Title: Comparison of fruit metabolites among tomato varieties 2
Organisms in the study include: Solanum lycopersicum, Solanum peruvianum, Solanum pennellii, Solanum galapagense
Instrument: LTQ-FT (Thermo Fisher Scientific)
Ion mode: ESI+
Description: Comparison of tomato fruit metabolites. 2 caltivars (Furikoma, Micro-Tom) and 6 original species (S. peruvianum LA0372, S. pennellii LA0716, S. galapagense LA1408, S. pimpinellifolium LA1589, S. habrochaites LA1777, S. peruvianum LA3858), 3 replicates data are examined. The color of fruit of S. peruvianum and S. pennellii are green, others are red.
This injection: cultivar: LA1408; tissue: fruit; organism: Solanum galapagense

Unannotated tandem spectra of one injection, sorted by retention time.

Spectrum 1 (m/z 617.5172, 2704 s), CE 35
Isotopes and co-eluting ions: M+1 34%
[
'261.232','4';
'311.363','3';
'317.378','5';
'325.366','3';
'331.284','3';
'335.211','6';
'337.373','6';
'339.365','9';
'359.319','5';
'373.342','3';
'377.401','4';
'387.479','5';
'421.385','3';
'431.389','4';
'447.388','3';
'477.442','3';
'491.449','6';
'505.389','7';
'507.431','7';
'519.326','11';
'525.567','26';
'533.358','10';
'543.470','22';
'547.370','6';
'559.486','4';
'561.493','3';
'581.526','3';
'599.408','100'
]

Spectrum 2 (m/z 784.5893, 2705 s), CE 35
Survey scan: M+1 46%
[
'445.378','21';
'502.242','100';
'502.901','20';
'504.070','28';
'504.683','40';
'520.336','44';
'522.337','11';
'601.587','5';
'603.047','12';
'612.533','17';
'643.274','16';
'671.169','14';
'741.128','6'
]

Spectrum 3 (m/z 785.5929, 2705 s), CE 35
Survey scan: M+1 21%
[
'341.145','13';
'356.202','5';
'359.158','8';
'502.419','33';
'503.368','7';
'504.594','35';
'505.507','100';
'506.656','15';
'521.360','39';
'602.633','6';
'623.996','16';
'644.471','22';
'717.138','15';
'768.286','16'
]

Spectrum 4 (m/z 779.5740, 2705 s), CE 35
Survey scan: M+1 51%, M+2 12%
[
'269.844','5';
'279.260','3';
'319.274','4';
'383.360','3';
'403.110','2';
'423.392','2';
'445.492','3';
'449.816','2';
'456.261','4';
'477.465','2';
'490.502','100';
'491.332','95';
'492.049','5';
'499.413','4';
'581.079','3';
'617.407','13';
'625.627','2';
'667.427','2';
'669.665','3';
'697.697','1';
'726.455','2';
'729.894','4';
'743.509','3';
'745.585','3';
'747.458','5';
'759.249','2';
'760.852','7';
'761.766','19'
]

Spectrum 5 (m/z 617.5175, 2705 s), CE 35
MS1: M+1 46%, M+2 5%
[
'261.255','3';
'303.354','3';
'325.346','3';
'329.314','3';
'335.231','5';
'337.321','8';
'339.369','5';
'345.383','4';
'359.265','3';
'373.278','3';
'405.374','3';
'413.396','3';
'421.309','3';
'429.481','3';
'491.442','6';
'501.395','3';
'505.460','11';
'507.402','5';
'515.523','3';
'519.429','8';
'525.435','23';
'533.487','8';
'543.495','17';
'547.481','3';
'559.600','4';
'561.464','6';
'581.590','5';
'599.418','100'
]

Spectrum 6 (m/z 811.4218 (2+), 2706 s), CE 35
[
'308.246','3';
'439.276','2';
'657.915','2';
'666.137','16';
'667.058','8';
'671.556','2';
'680.252','57';
'681.028','20';
'722.831','13';
'723.693','5';
'728.183','8';
'736.781','100';
'737.490','46';
'788.562','27';
'793.627','13';
'794.406','2';
'802.086','5';
'994.350','3';
'995.425','4';
'1065.478','4';
'1066.483','6';
'1164.564','9';
'1165.529','21';
'1166.480','8';
'1167.396','2';
'1221.492','5';
'1222.545','10';
'1223.631','6'
]

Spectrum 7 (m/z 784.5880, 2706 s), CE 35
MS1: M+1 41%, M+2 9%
[
'502.518','100';
'504.452','88';
'520.528','57';
'522.223','32';
'601.229','8';
'643.553','12';
'741.373','10';
'765.257','10';
'766.309','74';
'767.147','6'
]

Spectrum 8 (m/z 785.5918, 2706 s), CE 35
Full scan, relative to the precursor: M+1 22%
[
'463.658','17';
'488.509','7';
'502.370','89';
'503.345','57';
'504.614','100';
'505.338','39';
'520.363','21';
'521.250','32';
'522.269','23';
'523.287','30';
'529.152','15';
'561.314','16';
'600.228','17';
'635.876','9';
'665.647','40';
'767.573','7'
]

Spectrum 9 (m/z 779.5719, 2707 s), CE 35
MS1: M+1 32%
[
'320.304','5';
'326.983','4';
'330.715','2';
'335.252','2';
'337.261','6';
'350.942','6';
'442.223','2';
'454.973','4';
'456.165','3';
'459.175','2';
'475.697','2';
'490.506','100';
'491.346','40';
'492.358','3';
'499.068','3';
'501.293','5';
'504.403','2';
'554.818','5';
'595.152','5';
'617.488','11';
'638.412','5';
'659.366','3';
'682.648','2';
'697.389','2';
'723.725','4';
'743.532','2';
'760.801','4';
'761.445','6'
]

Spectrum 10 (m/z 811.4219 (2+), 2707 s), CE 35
[
'308.326','3';
'439.357','2';
'666.167','11';
'666.973','3';
'680.243','45';
'680.941','12';
'682.278','2';
'722.801','10';
'723.541','4';
'727.855','3';
'728.608','2';
'736.899','100';
'737.929','5';
'788.465','20';
'793.295','5';
'793.976','6';
'801.730','2';
'994.425','3';
'995.442','4';
'1065.469','3';
'1066.473','6';
'1067.511','2';
'1164.533','10';
'1165.538','13';
'1166.698','4';
'1221.413','3';
'1222.557','7';
'1223.542','3'
]

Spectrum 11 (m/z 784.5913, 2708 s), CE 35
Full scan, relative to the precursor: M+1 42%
[
'491.815','17';
'500.002','3';
'502.535','100';
'504.540','46';
'520.407','79';
'522.292','41';
'553.420','13';
'555.362','17';
'585.326','5';
'599.527','23';
'641.789','8';
'643.485','5';
'644.400','21';
'743.342','13'
]

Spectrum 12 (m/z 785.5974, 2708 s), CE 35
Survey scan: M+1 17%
[
'282.981','15';
'421.038','10';
'450.112','92';
'491.539','62';
'502.282','84';
'503.281','83';
'505.084','100';
'505.827','43';
'507.311','65';
'519.688','9';
'520.527','23';
'521.320','13';
'522.577','10';
'523.183','35';
'553.549','19';
'621.307','22';
'623.086','52';
'644.330','28';
'657.389','24';
'658.712','8';
'768.152','63'
]

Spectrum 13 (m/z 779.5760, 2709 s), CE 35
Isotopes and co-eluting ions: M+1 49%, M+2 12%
[
'263.084','2';
'320.263','2';
'370.216','2';
'407.252','2';
'455.226','4';
'463.339','2';
'467.406','2';
'482.194','2';
'490.520','100';
'491.414','41';
'504.702','3';
'519.416','3';
'551.453','8';
'580.161','2';
'583.638','3';
'592.546','4';
'617.647','15';
'638.575','9';
'650.358','2';
'664.572','2';
'697.379','3';
'701.381','3';
'717.669','4';
'718.492','3';
'725.583','3';
'729.264','2';
'747.355','2';
'761.292','16'
]

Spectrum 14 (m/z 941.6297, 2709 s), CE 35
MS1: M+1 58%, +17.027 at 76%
[
'313.390','64';
'365.194','26';
'368.983','46';
'446.338','27';
'456.677','67';
'485.238','31';
'512.237','30';
'563.551','72';
'577.942','44';
'659.397','54';
'662.328','42';
'699.175','40';
'779.215','51';
'805.395','21';
'843.624','59';
'909.528','18';
'923.979','100'
]

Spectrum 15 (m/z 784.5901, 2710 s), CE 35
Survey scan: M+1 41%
[
'502.286','44';
'504.518','66';
'520.302','100';
'522.570','54';
'601.557','17'
]

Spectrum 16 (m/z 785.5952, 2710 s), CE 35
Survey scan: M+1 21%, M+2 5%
[
'289.790','23';
'349.306','21';
'479.121','6';
'501.384','8';
'502.304','63';
'503.364','79';
'504.468','100';
'505.542','100';
'519.728','11';
'520.458','37';
'521.267','51';
'522.404','31';
'523.535','49';
'602.612','17';
'621.265','21';
'631.717','5';
'644.498','11'
]

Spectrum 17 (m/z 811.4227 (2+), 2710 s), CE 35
[
'456.182','2';
'658.096','2';
'665.608','2';
'666.424','13';
'671.548','2';
'680.262','47';
'681.028','24';
'722.767','13';
'723.490','6';
'728.041','9';
'736.746','100';
'737.495','35';
'780.450','2';
'788.312','15';
'789.164','11';
'793.561','9';
'794.477','2';
'802.058','5';
'995.478','3';
'1065.430','5';
'1066.470','10';
'1067.456','2';
'1164.564','8';
'1165.544','18';
'1166.512','4';
'1221.506','3';
'1222.653','9';
'1223.673','5'
]

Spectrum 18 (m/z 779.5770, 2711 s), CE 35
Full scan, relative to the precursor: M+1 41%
[
'264.744','4';
'350.260','12';
'351.329','3';
'395.403','3';
'441.701','3';
'456.233','4';
'476.992','3';
'490.421','45';
'491.263','100';
'499.158','3';
'502.272','3';
'541.549','3';
'551.424','3';
'553.316','2';
'554.470','7';
'568.904','3';
'602.485','3';
'616.673','5';
'617.600','18';
'620.671','3';
'638.582','8';
'651.501','3';
'697.242','9';
'707.371','5';
'721.548','3';
'738.307','6';
'743.737','5';
'761.628','18'
]

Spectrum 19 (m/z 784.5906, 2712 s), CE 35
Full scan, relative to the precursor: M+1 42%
[
'426.287','17';
'443.251','13';
'502.145','100';
'502.793','9';
'504.314','46';
'520.443','39';
'522.383','34';
'568.930','17';
'599.056','8';
'601.252','52';
'643.048','30';
'645.571','29';
'649.469','5';
'724.501','19'
]

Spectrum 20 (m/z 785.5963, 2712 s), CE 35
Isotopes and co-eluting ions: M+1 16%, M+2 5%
[
'241.064','18';
'335.151','21';
'340.327','7';
'389.035','17';
'434.287','21';
'443.540','4';
'445.378','19';
'502.125','25';
'503.332','64';
'504.292','99';
'505.379','100';
'520.414','68';
'521.366','59';
'522.042','8';
'553.660','99';
'557.557','11';
'589.350','14';
'602.546','26';
'604.610','25';
'612.893','22';
'644.776','6';
'673.270','38';
'680.709','10';
'690.269','6';
'736.488','13';
'739.776','5';
'742.378','22';
'758.520','9'
]

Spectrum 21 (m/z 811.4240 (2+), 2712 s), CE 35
[
'308.254','3';
'439.356','2';
'456.178','2';
'538.408','2';
'666.266','10';
'666.961','5';
'680.240','46';
'680.996','16';
'722.854','15';
'723.492','4';
'728.169','6';
'736.770','100';
'737.444','31';
'788.508','19';
'793.622','12';
'794.417','2';
'801.816','2';
'994.446','3';
'995.425','3';
'1065.488','4';
'1066.492','7';
'1067.491','2';
'1164.446','8';
'1165.530','18';
'1166.567','6';
'1221.549','3';
'1222.548','9';
'1223.531','2'
]

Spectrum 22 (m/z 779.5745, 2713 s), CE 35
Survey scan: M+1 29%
[
'337.265','4';
'350.216','27';
'386.407','4';
'393.334','4';
'407.289','3';
'417.925','2';
'421.376','2';
'445.432','6';
'456.161','3';
'490.319','61';
'491.129','100';
'517.176','3';
'551.535','7';
'606.477','2';
'607.603','4';
'617.633','19';
'629.430','3';
'651.454','4';
'661.672','3';
'687.416','7';
'696.768','5';
'697.470','9';
'706.183','3';
'723.621','5';
'747.087','3';
'754.232','7';
'760.944','5';
'761.591','8'
]

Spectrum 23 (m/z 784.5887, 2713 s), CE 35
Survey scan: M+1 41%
[
'502.386','100';
'504.335','23';
'507.717','14';
'520.341','61';
'522.171','22';
'532.281','16';
'601.583','18';
'643.585','6';
'680.557','8';
'691.275','6';
'764.771','10';
'766.251','5'
]

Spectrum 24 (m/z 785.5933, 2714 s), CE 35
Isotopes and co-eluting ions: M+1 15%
[
'267.260','9';
'378.333','15';
'431.378','8';
'502.334','45';
'503.438','21';
'504.351','100';
'505.443','94';
'520.050','55';
'520.723','71';
'521.336','66';
'522.328','68';
'523.251','42';
'533.234','18';
'534.317','22';
'601.864','34';
'602.610','11';
'644.593','17';
'683.474','15';
'739.853','10';
'744.389','45'
]

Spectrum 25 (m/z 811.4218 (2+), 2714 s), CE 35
[
'308.309','3';
'456.223','2';
'538.297','2';
'657.896','2';
'665.930','6';
'666.545','13';
'679.915','19';
'680.520','52';
'681.544','4';
'722.954','16';
'728.014','8';
'729.125','2';
'736.773','100';
'737.505','33';
'788.501','23';
'793.248','6';
'794.079','7';
'802.210','4';
'995.439','4';
'1065.500','3';
'1066.493','7';
'1067.452','3';
'1164.411','8';
'1165.444','16';
'1166.541','7';
'1221.651','3';
'1222.586','8';
'1359.672','2'
]

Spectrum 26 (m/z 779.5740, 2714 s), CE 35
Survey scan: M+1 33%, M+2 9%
[
'319.294','4';
'320.367','3';
'337.287','2';
'350.661','10';
'351.331','2';
'435.820','8';
'465.256','2';
'490.705','100';
'491.506','38';
'499.080','3';
'501.505','5';
'510.209','2';
'521.362','3';
'549.049','2';
'554.834','7';
'587.753','3';
'600.072','6';
'617.651','4';
'638.629','3';
'645.172','2';
'693.389','2';
'697.315','10';
'707.662','4';
'723.591','4';
'725.775','3';
'729.676','3';
'736.585','2';
'761.550','10'
]

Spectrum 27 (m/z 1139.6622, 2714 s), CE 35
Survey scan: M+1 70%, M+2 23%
[
'914.563','1';
'1010.551','4';
'1053.651','3';
'1081.576','100';
'1082.588','3';
'1111.664','2';
'1121.558','39';
'1122.562','1'
]

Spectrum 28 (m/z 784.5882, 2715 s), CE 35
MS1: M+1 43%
[
'446.424','8';
'455.907','3';
'502.259','79';
'503.847','11';
'504.572','27';
'520.204','100';
'553.650','6';
'573.155','13';
'601.702','4';
'764.276','8'
]

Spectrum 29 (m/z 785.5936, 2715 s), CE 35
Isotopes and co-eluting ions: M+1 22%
[
'267.095','5';
'351.290','4';
'502.272','41';
'504.426','77';
'505.398','20';
'520.596','100';
'521.279','33';
'522.100','7';
'548.741','37';
'589.493','6';
'600.348','10';
'602.603','19';
'621.077','33';
'662.198','6';
'726.209','5';
'767.656','8'
]

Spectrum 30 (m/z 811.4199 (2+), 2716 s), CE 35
[
'308.373','2';
'456.180','2';
'538.307','2';
'666.205','14';
'666.943','6';
'671.619','2';
'680.215','49';
'681.022','16';
'722.880','18';
'723.620','4';
'728.022','5';
'736.762','100';
'737.441','31';
'788.359','19';
'789.046','4';
'793.400','4';
'794.048','7';
'802.251','5';
'994.475','2';
'995.516','4';
'1065.418','4';
'1066.485','8';
'1164.573','11';
'1165.444','18';
'1166.535','6';
'1221.436','3';
'1222.559','7';
'1223.527','3'
]

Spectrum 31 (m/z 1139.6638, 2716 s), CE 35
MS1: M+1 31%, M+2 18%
[
'914.498','1';
'1010.605','3';
'1053.631','4';
'1081.540','100';
'1082.645','2';
'1111.537','3';
'1121.575','38'
]

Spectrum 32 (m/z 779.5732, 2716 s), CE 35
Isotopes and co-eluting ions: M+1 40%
[
'350.419','15';
'390.240','6';
'429.438','3';
'474.226','2';
'490.668','100';
'491.524','20';
'499.084','6';
'551.780','2';
'554.763','6';
'559.061','4';
'569.007','3';
'606.604','3';
'617.576','29';
'618.444','4';
'620.309','3';
'638.417','11';
'649.299','2';
'660.727','2';
'669.409','3';
'691.699','3';
'697.372','9';
'704.842','9';
'707.194','3';
'725.892','3';
'747.124','2';
'750.798','2';
'760.902','4';
'761.737','6'
]

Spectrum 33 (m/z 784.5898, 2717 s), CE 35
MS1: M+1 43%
[
'504.350','100';
'511.317','7';
'520.608','68';
'522.504','35';
'548.359','75';
'559.322','27';
'573.354','25';
'643.443','80';
'671.189','34';
'685.274','5';
'702.213','19';
'713.243','28'
]

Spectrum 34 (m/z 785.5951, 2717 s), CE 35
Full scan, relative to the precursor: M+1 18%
[
'388.355','9';
'503.425','14';
'504.672','77';
'505.580','100';
'520.393','50';
'521.288','35';
'522.356','36';
'523.476','78';
'534.311','8';
'553.222','10';
'553.827','39';
'571.225','17';
'574.019','23';
'602.654','70';
'622.331','12';
'623.502','14';
'644.714','67';
'741.127','11';
'763.901','24';
'766.892','47'
]

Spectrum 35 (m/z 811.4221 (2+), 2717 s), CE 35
[
'308.159','2';
'439.124','1';
'666.244','11';
'666.962','3';
'679.986','14';
'680.599','31';
'681.458','3';
'722.789','7';
'723.413','4';
'728.124','4';
'736.974','100';
'788.488','18';
'789.375','1';
'793.597','9';
'794.398','2';
'801.846','1';
'802.505','2';
'994.451','3';
'995.430','2';
'1065.472','4';
'1066.449','5';
'1067.420','2';
'1164.684','7';
'1165.564','14';
'1166.534','5';
'1221.571','3';
'1222.560','6';
'1223.522','2'
]

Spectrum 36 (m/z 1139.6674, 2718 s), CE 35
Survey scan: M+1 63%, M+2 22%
[
'879.529','1';
'914.462','1';
'1010.462','4';
'1053.626','3';
'1081.562','100';
'1082.672','4';
'1111.501','3';
'1121.585','39';
'1122.599','2'
]

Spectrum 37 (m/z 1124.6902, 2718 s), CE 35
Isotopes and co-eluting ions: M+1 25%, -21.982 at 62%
[
'863.567','1';
'864.523','2';
'899.619','1';
'949.471','2';
'994.481','1';
'995.580','6';
'1038.621','4';
'1062.677','1';
'1065.887','19';
'1066.617','100';
'1067.559','4';
'1096.563','4';
'1106.527','25';
'1107.728','1'
]

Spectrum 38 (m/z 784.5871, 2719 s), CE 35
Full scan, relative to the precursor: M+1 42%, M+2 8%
[
'502.224','42';
'504.467','100';
'519.963','59';
'520.635','54';
'522.276','43';
'599.662','21';
'601.594','36';
'622.325','31';
'643.863','44'
]

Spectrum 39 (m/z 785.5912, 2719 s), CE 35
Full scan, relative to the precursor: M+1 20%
[
'244.237','3';
'362.731','19';
'446.173','8';
'446.917','6';
'463.061','6';
'502.378','77';
'503.769','27';
'504.667','100';
'505.659','57';
'520.553','41';
'521.324','22';
'522.643','11';
'549.133','15';
'554.771','4';
'559.928','9';
'602.684','22';
'621.610','16';
'623.585','3';
'698.725','15';
'726.383','2';
'767.602','19';
'768.476','9'
]

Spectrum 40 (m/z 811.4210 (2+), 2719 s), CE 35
[
'308.301','2';
'666.173','12';
'667.018','4';
'671.731','2';
'680.281','30';
'681.056','10';
'722.806','8';
'723.578','4';
'728.256','4';
'728.942','2';
'736.917','100';
'737.998','4';
'788.481','15';
'789.488','2';
'793.720','7';
'801.783','2';
'802.403','3';
'994.399','2';
'995.473','4';
'1065.399','2';
'1066.450','6';
'1067.463','2';
'1164.588','5';
'1165.503','11';
'1166.610','5';
'1221.766','3';
'1222.629','5';
'1223.477','2'
]

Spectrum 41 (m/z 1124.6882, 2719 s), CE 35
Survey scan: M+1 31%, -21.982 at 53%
[
'864.537','2';
'949.712','1';
'994.736','1';
'995.624','7';
'1038.656','3';
'1062.676','2';
'1066.001','14';
'1066.617','100';
'1067.651','5';
'1096.717','3';
'1106.571','29';
'1107.680','1'
]

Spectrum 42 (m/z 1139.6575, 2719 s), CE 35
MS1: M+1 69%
[
'914.469','1';
'1010.608','3';
'1053.532','3';
'1081.560','100';
'1082.592','2';
'1111.652','3';
'1121.574','36';
'1122.509','1'
]

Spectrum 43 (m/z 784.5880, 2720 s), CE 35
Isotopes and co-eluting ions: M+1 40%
[
'502.262','54';
'504.493','100';
'517.205','7';
'519.984','15';
'520.674','6';
'549.687','49';
'664.192','10';
'681.444','10';
'697.562','8';
'741.400','35';
'751.712','31';
'766.452','25';
'767.119','15'
]

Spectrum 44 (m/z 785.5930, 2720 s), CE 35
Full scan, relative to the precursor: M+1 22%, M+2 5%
[
'287.119','5';
'443.202','18';
'446.461','15';
'449.176','6';
'502.359','100';
'503.207','74';
'504.558','100';
'505.294','66';
'520.571','68';
'521.441','63';
'523.604','5';
'601.466','20';
'605.625','36';
'636.670','32';
'654.322','20';
'671.765','12';
'687.480','9';
'766.398','13';
'767.745','13'
]

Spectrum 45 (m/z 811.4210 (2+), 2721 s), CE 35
[
'439.198','2';
'456.218','2';
'666.372','13';
'671.789','2';
'679.921','10';
'680.544','44';
'722.820','13';
'723.612','5';
'727.967','4';
'736.347','12';
'736.986','100';
'737.895','6';
'788.306','18';
'789.038','9';
'793.659','11';
'794.556','3';
'801.825','2';
'994.498','2';
'995.498','3';
'1065.449','5';
'1066.459','8';
'1067.502','3';
'1164.638','7';
'1165.526','16';
'1166.518','6';
'1221.528','3';
'1222.541','6';
'1223.520','3'
]

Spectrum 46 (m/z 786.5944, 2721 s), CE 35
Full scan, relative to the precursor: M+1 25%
[
'301.178','7';
'367.392','10';
'380.334','15';
'407.019','9';
'490.393','35';
'502.037','19';
'503.773','50';
'504.978','29';
'521.329','21';
'522.132','10';
'553.570','100';
'574.195','14';
'575.333','14';
'601.579','68';
'602.300','12';
'603.326','9';
'609.587','23';
'611.218','18';
'622.514','17';
'645.329','17';
'702.388','14';
'730.638','8';
'736.497','8';
'739.552','14';
'740.480','24';
'743.345','13';
'754.387','37';
'768.191','50'
]

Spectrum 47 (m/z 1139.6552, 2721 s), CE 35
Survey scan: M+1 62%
[
'914.546','1';
'1010.472','3';
'1053.488','2';
'1081.560','100';
'1082.498','4';
'1111.551','3';
'1121.569','37';
'1122.631','2'
]

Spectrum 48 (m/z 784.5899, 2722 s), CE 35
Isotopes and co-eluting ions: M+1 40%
[
'360.127','15';
'479.272','18';
'499.814','9';
'502.480','96';
'503.119','24';
'504.374','50';
'520.446','100';
'522.440','27';
'549.202','64';
'601.287','16';
'643.136','15';
'657.663','7'
]

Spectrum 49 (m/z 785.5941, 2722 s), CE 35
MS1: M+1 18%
[
'411.158','26';
'417.486','26';
'436.301','19';
'489.684','17';
'502.424','83';
'503.514','100';
'504.518','31';
'505.530','53';
'516.186','17';
'520.404','59';
'521.508','10';
'522.397','12';
'523.350','61';
'553.396','39';
'557.119','7';
'579.415','17';
'587.316','20';
'590.577','18';
'618.321','5';
'620.992','6';
'627.264','25';
'644.327','12';
'653.537','23';
'725.383','72';
'739.538','12';
'767.242','13';
'768.297','13'
]

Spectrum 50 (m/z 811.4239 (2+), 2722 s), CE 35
[
'308.163','2';
'456.241','2';
'665.823','3';
'666.443','9';
'671.567','3';
'679.876','11';
'680.580','39';
'722.713','7';
'723.512','3';
'727.890','4';
'736.935','100';
'737.964','4';
'788.320','13';
'788.976','7';
'793.255','4';
'794.096','6';
'802.326','2';
'994.506','3';
'995.514','3';
'1065.394','3';
'1066.391','6';
'1067.551','2';
'1164.489','7';
'1165.504','14';
'1166.582','5';
'1221.550','3';
'1222.646','5';
'1223.553','3'
]

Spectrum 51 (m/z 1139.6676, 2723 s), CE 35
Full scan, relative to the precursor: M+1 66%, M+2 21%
[
'914.516','2';
'1010.612','3';
'1053.573','3';
'1081.525','100';
'1082.626','4';
'1111.635','3';
'1121.565','37';
'1122.668','2'
]
